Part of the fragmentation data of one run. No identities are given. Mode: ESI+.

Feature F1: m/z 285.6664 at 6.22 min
'121.098','10'
'153.064','8'
'159.116','8'
'163.116','10'
'195.096','9'
'206.112','12'
'210.119','11'
'213.078','9'
'215.122','18'
'221.135','10'
'224.130','100'
'225.081','8'
'225.123','28'
'233.131','42'
'234.133','10'
'235.150','11'
'236.119','10'
'237.122','8'
'242.130','24'
'245.146','11'
'254.152','11'
'257.104','9'
'257.964','11'
'260.147','29'
'262.784','10'
'262.903','14'
'263.154','49'
'263.311','11'
'269.110','9'
'272.156','55'
'274.155','14'
'274.314','8'
'275.150','11'
'280.125','8'

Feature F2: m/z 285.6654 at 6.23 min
'79.912','12'
'137.056','8'
'137.131','8'
'139.007','12'
'143.088','10'
'144.002','7'
'157.102','8'
'160.064','7'
'161.132','7'
'175.006','6'
'181.091','7'
'185.133','7'
'190.092','17'
'192.086','7'
'195.034','7'
'197.133','6'
'212.130','8'
'215.121','41'
'217.066','6'
'224.123','100'
'226.119','8'
'231.099','6'
'232.148','6'
'233.124','16'
'234.133','7'
'242.137','7'
'253.837','9'
'254.142','8'
'260.145','8'
'262.886','7'
'263.151','14'
'269.107','9'
'272.153','20'
'274.158','24'
'283.144','8'

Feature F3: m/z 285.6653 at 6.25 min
'123.113','16'
'173.028','8'
'174.097','9'
'178.081','13'
'185.082','17'
'187.146','9'
'199.099','10'
'200.109','14'
'201.166','11'
'204.997','10'
'205.196','9'
'209.120','11'
'212.019','13'
'214.010','22'
'215.126','36'
'215.183','15'
'224.125','100'
'227.141','16'
'233.130','21'
'235.111','12'
'240.158','16'
'242.078','12'
'250.958','14'
'251.135','12'
'254.143','10'
'260.150','27'
'262.858','15'
'263.124','15'
'269.186','10'
'270.055','9'
'271.727','19'
'272.150','11'

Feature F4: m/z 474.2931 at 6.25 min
'109.109','8'
'125.002','8'
'131.000','7'
'135.114','7'
'136.005','8'
'145.099','11'
'147.119','13'
'197.108','11'
'202.118','10'
'203.188','8'
'231.203','9'
'247.188','14'
'267.169','8'
'286.173','8'
'301.682','14'
'313.196','8'
'321.060','11'
'330.969','7'
'337.262','7'
'353.091','8'
'355.261','30'
'361.895','9'
'362.090','9'
'375.683','10'
'382.197','8'
'385.144','8'
'392.253','7'
'401.231','8'
'419.252','10'
'431.273','100'
'440.168','9'
'445.217','12'
'446.287','14'
'447.249','44'
'448.245','23'
'474.293','70'

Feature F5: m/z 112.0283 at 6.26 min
'84.015','13'
'93.018','36'
'97.022','10'
'99.020','9'
'99.047','11'
'99.123','5'
'112.029','100'

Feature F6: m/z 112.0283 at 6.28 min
'75.010','10'
'84.001','7'
'84.015','14'
'93.020','41'
'93.130','3'
'99.022','23'
'102.024','4'
'104.024','8'
'112.027','100'

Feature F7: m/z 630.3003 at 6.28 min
'115.092','3'
'119.084','3'
'139.109','3'
'149.065','3'
'270.150','3'
'459.172','2'
'496.707','4'
'502.231','10'
'503.229','4'
'516.829','3'
'520.240','10'
'521.193','2'
'521.244','3'
'522.229','6'
'527.649','2'
'536.240','3'
'538.254','100'
'538.775','2'
'539.252','19'
'539.735','3'
'540.255','14'
'541.178','2'
'544.599','3'
'550.108','2'
'550.234','3'
'553.271','2'
'554.260','2'
'555.242','3'
'556.171','2'
'556.260','24'
'557.270','13'
'558.276','3'
'567.222','4'
'584.223','3'
'627.348','3'
'630.300','22'

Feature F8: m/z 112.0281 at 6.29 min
'75.010','4'
'84.015','15'
'88.026','4'
'90.017','6'
'93.020','37'
'99.020','10'
'100.992','3'
'102.026','2'
'106.030','3'
'112.028','100'

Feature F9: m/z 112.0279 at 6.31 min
'75.009','5'
'84.015','31'
'90.013','6'
'93.020','24'
'99.019','21'
'100.991','4'
'110.151','8'
'112.027','100'

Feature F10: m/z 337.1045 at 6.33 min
'81.071','10'
'126.101','7'
'145.051','5'
'148.053','8'
'153.045','11'
'163.145','9'
'186.996','5'
'190.167','7'
'230.165','5'
'231.945','5'
'235.879','8'
'247.040','6'
'256.001','6'
'262.959','7'
'272.137','8'
'273.004','9'
'284.898','8'
'291.020','5'
'309.184','9'
'312.987','4'
'317.207','5'
'319.209','6'
'321.837','6'
'337.106','100'

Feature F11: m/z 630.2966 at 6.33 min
'130.051','3'
'134.928','3'
'139.112','2'
'152.070','3'
'194.124','3'
'233.047','3'
'288.094','3'
'386.122','3'
'402.757','3'
'444.913','3'
'447.990','3'
'464.507','3'
'472.043','3'
'478.972','3'
'487.258','3'
'490.956','2'
'502.230','9'
'503.235','3'
'504.943','3'
'507.304','3'
'509.324','3'
'520.248','9'
'521.242','7'
'538.252','100'
'539.254','25'
'540.097','4'
'540.250','10'
'549.218','6'
'554.768','4'
'556.258','36'
'557.265','17'
'558.260','4'
'582.323','4'
'582.623','2'
'627.214','4'
'630.293','16'

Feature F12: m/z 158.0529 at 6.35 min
'84.016','13'
'93.020','21'
'112.027','100'
'114.027','13'
'121.030','18'
'133.978','6'
'139.113','9'
'141.093','12'

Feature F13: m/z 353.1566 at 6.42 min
'107.088','5'
'131.001','10'
'149.020','10'
'149.057','5'
'162.091','5'
'166.948','5'
'166.974','8'
'167.031','6'
'168.975','8'
'170.088','10'
'172.083','6'
'174.126','6'
'181.158','6'
'184.980','10'
'207.023','5'
'223.052','6'
'224.932','6'
'230.954','9'
'231.013','5'
'243.208','4'
'254.900','6'
'259.033','6'
'259.988','6'
'263.043','4'
'263.116','8'
'279.077','6'
'279.208','7'
'283.174','9'
'298.992','6'
'305.174','7'
'309.161','5'
'334.149','8'
'334.203','6'
'351.155','8'
'351.223','7'
'353.158','100'

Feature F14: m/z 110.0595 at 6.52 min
'86.007','21'
'87.005','86'
'93.019','20'
'96.011','16'
'97.028','10'
'99.014','19'
'105.014','20'
'107.946','11'
'110.058','100'

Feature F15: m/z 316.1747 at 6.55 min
'91.052','4'
'97.102','4'
'105.067','4'
'132.089','4'
'134.995','5'
'149.060','28'
'160.185','5'
'165.071','6'
'169.074','4'
'171.079','4'
'179.079','4'
'185.133','4'
'197.105','4'
'212.110','6'
'215.123','9'
'218.109','11'
'224.124','20'
'233.138','6'
'233.159','5'
'239.118','4'
'242.137','6'
'252.134','4'
'261.152','8'
'263.117','6'
'270.149','100'
'270.258','7'
'271.153','8'
'272.169','5'
'279.159','26'
'280.160','7'
'284.149','5'
'291.103','4'
'295.128','5'
'299.162','4'
'305.134','4'
'311.092','5'

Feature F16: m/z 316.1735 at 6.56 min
'119.092','4'
'149.015','10'
'149.059','24'
'150.063','4'
'152.172','6'
'159.117','4'
'167.025','6'
'168.083','5'
'173.129','4'
'175.036','5'
'178.098','6'
'178.835','5'
'183.130','5'
'191.032','6'
'197.005','5'
'204.091','4'
'212.109','5'
'213.166','7'
'221.066','4'
'224.126','18'
'233.047','6'
'233.132','18'
'240.047','5'
'242.135','11'
'243.131','5'
'247.147','5'
'252.146','12'
'255.082','5'
'261.150','6'
'270.017','4'
'270.150','100'
'271.154','8'
'275.279','5'
'279.120','10'
'279.153','30'
'289.157','4'

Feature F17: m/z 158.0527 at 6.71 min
'99.022','17'
'100.076','15'
'111.046','13'
'111.081','8'
'112.028','100'
'121.030','16'
'135.024','8'
'141.923','5'
'141.957','8'

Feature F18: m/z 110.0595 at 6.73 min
'82.997','29'
'87.004','77'
'96.009','21'
'98.013','40'
'99.009','47'
'99.948','18'
'110.062','100'

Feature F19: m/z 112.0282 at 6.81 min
'75.009','3'
'75.045','4'
'84.015','6'
'90.015','3'
'93.020','16'
'97.009','3'
'98.007','5'
'99.019','12'
'102.026','6'
'103.009','3'
'103.020','3'
'109.018','4'
'112.028','100'

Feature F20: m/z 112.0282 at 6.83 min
'81.010','3'
'84.015','2'
'88.025','2'
'93.020','18'
'94.022','3'
'97.027','2'
'99.021','12'
'102.026','3'
'112.028','100'

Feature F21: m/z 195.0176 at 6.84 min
'112.069','52'
'134.067','73'
'135.039','39'
'149.030','100'
'170.934','45'
'170.972','45'
'173.014','34'
'184.980','55'
'193.035','50'
'193.064','91'

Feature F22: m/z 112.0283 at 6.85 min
'75.006','11'
'79.056','4'
'79.995','7'
'82.979','6'
'84.014','16'
'90.015','6'
'93.020','70'
'93.896','4'
'94.025','11'
'97.010','16'
'97.938','3'
'99.020','27'
'101.030','5'
'102.026','12'
'106.011','6'
'106.027','6'
'109.014','6'
'110.016','3'
'112.028','100'

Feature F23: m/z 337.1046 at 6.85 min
'118.068','8'
'122.062','7'
'134.054','5'
'148.113','16'
'149.115','9'
'151.075','7'
'154.162','10'
'158.096','6'
'159.022','9'
'176.107','10'
'181.057','7'
'182.957','11'
'183.105','8'
'184.074','8'
'184.989','6'
'191.144','7'
'192.921','9'
'195.111','7'
'200.166','7'
'204.098','14'
'210.091','6'
'227.008','7'
'237.086','9'
'251.009','8'
'263.016','6'
'264.910','5'
'284.934','6'
'289.193','7'
'290.197','8'
'298.992','4'
'300.045','8'
'308.878','6'
'317.184','7'
'326.171','7'
'335.198','44'
'337.106','100'

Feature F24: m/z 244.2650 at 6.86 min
'115.054','10'
'182.951','8'
'183.032','7'
'185.134','8'
'186.989','11'
'189.055','26'
'199.003','12'
'201.959','7'
'214.042','8'
'224.037','10'
'244.264','100'

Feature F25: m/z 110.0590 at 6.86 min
'85.016','34'
'87.003','82'
'88.007','21'
'88.023','21'
'90.946','27'
'95.012','24'
'96.008','35'
'98.014','24'
'99.015','26'
'110.061','100'

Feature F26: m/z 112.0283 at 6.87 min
'84.015','6'
'88.006','4'
'90.016','3'
'93.020','37'
'93.077','3'
'94.017','3'
'97.011','3'
'99.020','23'
'100.012','2'
'100.037','2'
'106.027','7'
'107.014','2'
'112.029','100'

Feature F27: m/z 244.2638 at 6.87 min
'133.062','7'
'147.038','6'
'166.980','7'
'167.024','9'
'173.058','15'
'177.004','10'
'197.122','11'
'200.071','8'
'200.086','8'
'207.011','9'
'207.073','6'
'226.249','7'
'231.083','7'
'237.031','6'
'244.264','100'

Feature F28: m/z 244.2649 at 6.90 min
'83.082','13'
'120.021','10'
'154.935','9'
'159.049','12'
'182.950','6'
'187.030','10'
'188.072','11'
'188.921','10'
'207.987','13'
'208.049','6'
'216.023','13'
'231.040','10'
'244.263','100'

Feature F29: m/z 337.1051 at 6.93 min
'81.916','8'
'85.063','5'
'115.035','7'
'133.149','3'
'151.110','3'
'161.066','4'
'165.094','4'
'169.012','8'
'185.024','4'
'187.028','6'
'206.952','7'
'223.053','6'
'231.120','6'
'240.098','4'
'247.060','6'
'248.010','6'
'251.006','5'
'261.972','6'
'263.004','5'
'263.046','4'
'263.205','6'
'277.093','5'
'279.043','3'
'282.896','3'
'288.849','7'
'298.078','4'
'330.063','5'
'331.114','5'
'333.232','5'
'335.209','10'
'337.106','100'

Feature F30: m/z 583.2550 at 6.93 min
'233.028','5'
'237.091','5'
'240.130','5'
'251.119','11'
'252.115','8'
'265.185','5'
'266.106','4'
'274.084','5'
'297.014','7'
'299.919','5'
'303.025','4'
'324.992','5'
'341.138','4'
'343.100','4'
'357.980','4'
'385.102','5'
'407.183','5'
'413.075','5'
'426.905','4'
'451.396','5'
'466.956','5'
'472.794','4'
'493.225','4'
'495.200','14'
'496.200','11'
'499.952','6'
'509.215','10'
'513.005','4'
'517.627','5'
'535.260','4'
'562.248','4'
'566.335','14'
'567.223','5'
'567.353','4'
'568.230','8'
'583.255','100'

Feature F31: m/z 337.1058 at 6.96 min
'115.029','7'
'127.007','4'
'149.099','9'
'151.013','4'
'159.121','4'
'162.095','7'
'198.973','6'
'234.984','3'
'235.009','3'
'241.007','5'
'242.943','5'
'254.006','6'
'257.000','6'
'261.976','6'
'262.066','7'
'263.005','8'
'264.000','8'
'267.162','5'
'268.981','6'
'271.954','7'
'272.076','4'
'272.160','6'
'289.039','5'
'291.090','5'
'294.966','6'
'303.051','3'
'304.112','4'
'313.019','6'
'313.368','4'
'314.036','3'
'317.180','7'
'335.220','14'
'337.110','100'

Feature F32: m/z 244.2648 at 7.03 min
'132.051','3'
'143.052','1'
'151.981','3'
'175.027','2'
'181.028','3'
'183.960','4'
'184.992','3'
'185.024','4'
'187.138','5'
'188.077','4'
'197.064','2'
'212.951','3'
'219.013','3'
'226.262','7'
'244.265','100'

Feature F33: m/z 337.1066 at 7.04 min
'153.054','5'
'161.130','5'
'169.019','12'
'170.018','3'
'172.025','5'
'191.029','4'
'193.000','4'
'199.116','7'
'199.964','6'
'223.051','4'
'229.084','4'
'240.911','4'
'249.035','11'
'250.003','5'
'251.045','6'
'253.152','5'
'276.011','9'
'278.016','10'
'295.129','6'
'302.669','4'
'312.970','5'
'328.011','4'
'335.115','5'
'335.154','5'
'335.221','48'
'337.107','100'

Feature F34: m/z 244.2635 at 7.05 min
'149.012','5'
'170.916','4'
'176.116','3'
'189.054','6'
'195.994','4'
'197.097','3'
'200.232','3'
'207.059','4'
'212.997','3'
'215.991','6'
'216.143','5'
'223.040','3'
'234.119','4'
'244.266','100'

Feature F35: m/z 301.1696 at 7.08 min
'88.075','12'
'118.085','11'
'121.031','11'
'122.065','15'
'145.089','13'
'149.135','17'
'167.025','18'
'167.088','11'
'169.040','13'
'175.039','13'
'189.053','34'
'191.102','12'
'192.011','17'
'195.134','13'
'196.092','30'
'201.134','13'
'205.103','18'
'212.105','24'
'225.028','15'
'227.113','16'
'237.129','30'
'243.943','12'
'246.141','47'
'247.176','19'
'249.066','14'
'255.144','28'
'256.266','100'
'263.086','13'
'263.137','15'
'264.150','66'
'265.054','14'
'267.121','21'
'269.111','14'
'281.225','16'
'281.864','29'
'283.228','15'

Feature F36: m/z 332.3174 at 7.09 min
'113.967','5'
'149.017','4'
'149.062','22'
'173.016','8'
'175.147','10'
'189.132','6'
'197.101','7'
'201.163','7'
'204.882','8'
'207.000','8'
'212.079','6'
'223.121','9'
'229.041','6'
'240.961','8'
'241.952','6'
'244.032','5'
'248.043','5'
'248.999','4'
'256.055','7'
'259.028','6'
'259.052','8'
'260.211','4'
'267.006','8'
'270.278','29'
'271.144','7'
'271.284','6'
'275.094','9'
'287.206','6'
'287.966','13'
'290.962','7'
'299.137','5'
'306.943','4'
'309.150','8'
'314.316','7'
'316.837','5'
'332.321','100'

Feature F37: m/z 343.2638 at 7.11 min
'77.007','10'
'119.086','15'
'120.081','11'
'121.101','14'
'122.104','13'
'147.117','14'
'157.097','10'
'165.172','10'
'168.081','10'
'173.118','12'
'174.993','12'
'175.079','10'
'175.118','17'
'189.160','10'
'205.009','10'
'215.179','21'
'222.945','10'
'223.173','12'
'233.154','15'
'247.173','23'
'252.046','12'
'255.216','10'
'263.081','10'
'263.118','10'
'267.976','11'
'273.176','10'
'283.250','10'
'290.970','10'
'296.976','11'
'297.083','10'
'300.076','10'
'302.011','14'
'307.247','11'
'325.026','16'
'334.943','11'
'343.264','100'

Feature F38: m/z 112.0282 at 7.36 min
'75.002','2'
'82.981','3'
'83.050','2'
'84.014','4'
'88.007','5'
'90.014','2'
'91.027','1'
'93.021','18'
'97.009','13'
'97.027','3'
'99.019','21'
'100.011','2'
'100.866','1'
'106.017','4'
'107.008','2'
'112.028','100'

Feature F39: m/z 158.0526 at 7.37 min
'95.084','10'
'112.028','100'
'113.841','5'
'121.008','13'
'121.035','30'
'131.007','8'
'132.029','14'
'140.140','8'
'145.895','11'

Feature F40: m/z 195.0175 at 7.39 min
'130.996','16'
'135.046','100'
'141.901','16'
'149.007','24'
'157.012','27'
'166.983','21'
'172.954','17'
'177.103','21'
'178.026','22'

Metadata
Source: Mus musculus
Acquired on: Bruker impact HD (Q-TOF)
Run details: material: maternal liver; time: embryonic day 17.5
Dataset: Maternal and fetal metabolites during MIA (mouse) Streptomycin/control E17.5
